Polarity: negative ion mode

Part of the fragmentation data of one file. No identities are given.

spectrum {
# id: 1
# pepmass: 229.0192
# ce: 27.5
peak_mz,norm. int.
59.014,999
103.015,698
170.884,49
156.895,47
94.925,36
}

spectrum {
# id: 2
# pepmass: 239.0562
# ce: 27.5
peak_mz,norm. int.
137.025,999
181.014,864
224.033,644
239.054,634
196.038,441
155.035,245
109.030,160
223.028,138
139.004,104
139.040,104
81.035,101
123.009,101
122.001,90
59.014,79
153.020,77
93.035,62
211.061,62
180.043,60
}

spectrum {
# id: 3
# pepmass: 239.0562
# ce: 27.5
peak_mz,norm. int.
179.035,999
137.025,720
93.035,638
59.014,561
239.055,559
136.017,338
71.014,132
92.027,127
223.029,124
101.025,80
108.022,80
167.035,76
107.050,62
152.011,62
95.013,55
135.045,52
151.040,51
123.045,49
}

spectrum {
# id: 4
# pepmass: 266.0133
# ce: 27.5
peak_mz,norm. int.
184.010,999
185.012,64
158.038,45
168.027,23
140.020,22
}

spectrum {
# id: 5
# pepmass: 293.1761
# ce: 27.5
peak_mz,norm. int.
221.155,999
236.105,615
220.147,481
71.014,79
192.116,69
205.124,59
293.177,58
177.092,43
222.159,37
237.110,30
218.095,26
164.084,22
}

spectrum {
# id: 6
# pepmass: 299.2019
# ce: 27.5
peak_mz,norm. int.
299.202,999
227.108,76
217.003,61
59.014,49
284.033,19
174.992,15
185.008,9
228.113,8
283.172,7
98.032,6
100.025,6
81.085,5
}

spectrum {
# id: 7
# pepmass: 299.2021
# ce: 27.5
peak_mz,norm. int.
299.202,999
59.014,20
284.032,16
284.176,13
228.115,12
215.108,10
269.153,10
57.993,7
217.003,7
283.172,7
135.045,6
248.185,6
293.857,6
}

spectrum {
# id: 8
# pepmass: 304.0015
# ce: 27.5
peak_mz,norm. int.
61.988,999
59.014,212
161.990,208
161.012,118
160.016,89
304.002,82
204.001,35
159.015,33
161.963,30
162.016,26
162.965,25
60.017,24
203.023,22
}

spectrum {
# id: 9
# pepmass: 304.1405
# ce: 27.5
peak_mz,norm. int.
71.437,999
208.218,833
68.183,823
140.500,812
65.328,734
103.162,723
62.105,698
}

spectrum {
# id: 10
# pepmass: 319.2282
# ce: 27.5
peak_mz,norm. int.
319.228,999
79.958,7
69.884,6
}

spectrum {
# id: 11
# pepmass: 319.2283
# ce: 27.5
peak_mz,norm. int.
319.228,999
}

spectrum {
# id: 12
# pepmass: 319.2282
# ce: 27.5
peak_mz,norm. int.
319.228,999
}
